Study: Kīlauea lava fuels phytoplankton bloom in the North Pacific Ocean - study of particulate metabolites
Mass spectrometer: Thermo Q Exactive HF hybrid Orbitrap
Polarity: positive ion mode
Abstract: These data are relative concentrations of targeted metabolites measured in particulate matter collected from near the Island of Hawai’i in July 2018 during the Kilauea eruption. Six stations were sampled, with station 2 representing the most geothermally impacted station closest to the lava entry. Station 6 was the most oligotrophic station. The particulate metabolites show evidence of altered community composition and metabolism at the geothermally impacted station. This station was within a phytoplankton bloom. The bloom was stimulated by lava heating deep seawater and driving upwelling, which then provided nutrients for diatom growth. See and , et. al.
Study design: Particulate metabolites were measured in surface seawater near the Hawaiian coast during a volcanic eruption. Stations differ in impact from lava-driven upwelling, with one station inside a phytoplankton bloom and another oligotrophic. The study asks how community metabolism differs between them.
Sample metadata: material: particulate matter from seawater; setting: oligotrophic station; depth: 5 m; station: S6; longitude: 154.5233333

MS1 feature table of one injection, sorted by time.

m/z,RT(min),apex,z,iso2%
221.0595,5.16,6.2e4,-,-
181.0476,5.17,4.9e4,-,-
636.3436,5.17,3.9e4,-,-
156.9906,5.18,2.4e5,-,-
111.5221,5.19,5.3e4,-,-
318.1812,5.19,5.1e4,-,-
340.0719,5.19,3.3e4,-,-
326.7093,5.19,5.0e4,-,-
652.4116,5.20,9.8e4,1,-
335.2224,5.20,5.5e4,-,-
99.0140,5.20,3.6e4,-,-
156.9906,5.22,2.6e5,-,-
144.0429,5.22,9.0e4,-,-
111.0205,5.25,5.7e5,-,-
120.0238,5.25,2.5e5,-,-
161.0961,5.25,3.5e4,-,-
173.9596,5.25,3.4e4,-,-
99.0139,5.25,3.3e4,-,-
188.5634,5.26,2.2e5,-,-
296.9706,5.26,8.4e4,-,-
149.0233,5.27,2.6e5,-,-
94.5461,5.27,1.6e5,-,-
169.0087,5.27,6.3e4,-,-
666.3910,5.28,3.7e4,-,-
172.9962,5.28,3.5e4,-,-
111.0205,5.28,5.5e5,-,-
141.9835,5.28,5.9e4,-,-
167.9820,5.28,4.6e4,-,-
95.0496,5.29,7.1e5,-,-
117.0281,5.29,3.3e4,-,-
121.1014,5.30,3.3e4,-,-
94.5460,5.30,1.5e5,-,-
184.1332,5.31,1.3e5,-,-
433.2482,5.31,4.4e4,-,-
202.1437,5.31,8.3e4,-,-
156.1383,5.31,3.6e4,-,-
156.9906,5.32,2.5e5,-,-
188.5634,5.33,2.2e5,-,-
141.9834,5.33,5.1e4,-,-
102.0422,5.33,4.5e4,-,-
157.1223,5.33,3.4e4,-,-
150.0851,5.34,2.6e5,-,-
111.5221,5.34,5.9e4,-,-
156.9906,5.34,2.3e5,-,-
211.0965,5.34,9.3e4,-,-
105.0339,5.34,5.7e4,-,-
149.0597,5.35,3.0e5,1,-
233.0784,5.35,1.7e5,-,-
94.5461,5.36,1.7e5,-,-
357.2357,5.37,5.3e4,-,-
111.0205,5.38,6.0e5,-,-
183.9885,5.38,6.3e4,-,-
222.6304,5.38,4.5e4,-,-
109.5244,5.39,3.5e4,-,-
156.9906,5.40,2.3e5,-,-
102.0423,5.40,4.1e4,-,-
120.0237,5.40,2.6e5,-,-
317.1495,5.40,6.7e4,-,-
463.2295,5.40,5.8e4,1,-
329.2160,5.40,5.6e4,-,-
90.5074,5.40,3.4e4,-,-
95.0496,5.41,6.4e5,-,-
111.0205,5.41,5.5e5,-,-
156.9906,5.42,2.2e5,-,-
111.5222,5.42,5.6e4,-,-
151.0914,5.42,1.1e5,-,-
373.2333,5.43,3.8e4,-,-
147.0663,5.45,5.2e4,-,-
364.2251,5.45,3.8e4,-,-
344.2066,5.45,3.7e4,-,-
316.1754,5.46,4.4e4,-,-
222.6301,5.47,5.2e4,-,-
299.1616,5.48,5.5e4,-,-
188.5633,5.49,1.8e5,-,-
156.9906,5.49,2.4e5,-,-
102.0419,5.49,4.5e4,-,-
124.0429,5.52,1.6e5,-,-
379.2487,5.52,4.0e4,-,-
99.0140,5.52,3.3e4,-,-
218.1570,5.54,1.1e5,-,-
141.9834,5.54,6.0e4,-,-
95.0496,5.55,7.0e5,-,-
94.5460,5.55,1.7e5,-,-
111.0205,5.55,5.9e5,-,-
188.5633,5.55,2.2e5,-,-
167.5484,5.56,9.1e4,-,-
141.9834,5.56,5.5e4,-,-
156.9906,5.56,2.2e5,-,-
320.2220,5.56,4.1e4,-,-
125.0711,5.56,3.8e4,-,-
99.0140,5.56,3.5e4,-,-
193.1274,5.58,5.1e4,-,-
149.0233,5.58,2.7e5,-,-
184.0029,5.59,1.2e5,-,-
180.5744,5.59,3.4e4,-,-
156.9906,5.60,2.5e5,-,-
327.2004,5.60,4.7e4,-,-
386.2382,5.60,3.8e4,-,-
339.1579,5.61,8.7e4,1,-
215.1277,5.61,5.0e4,-,-
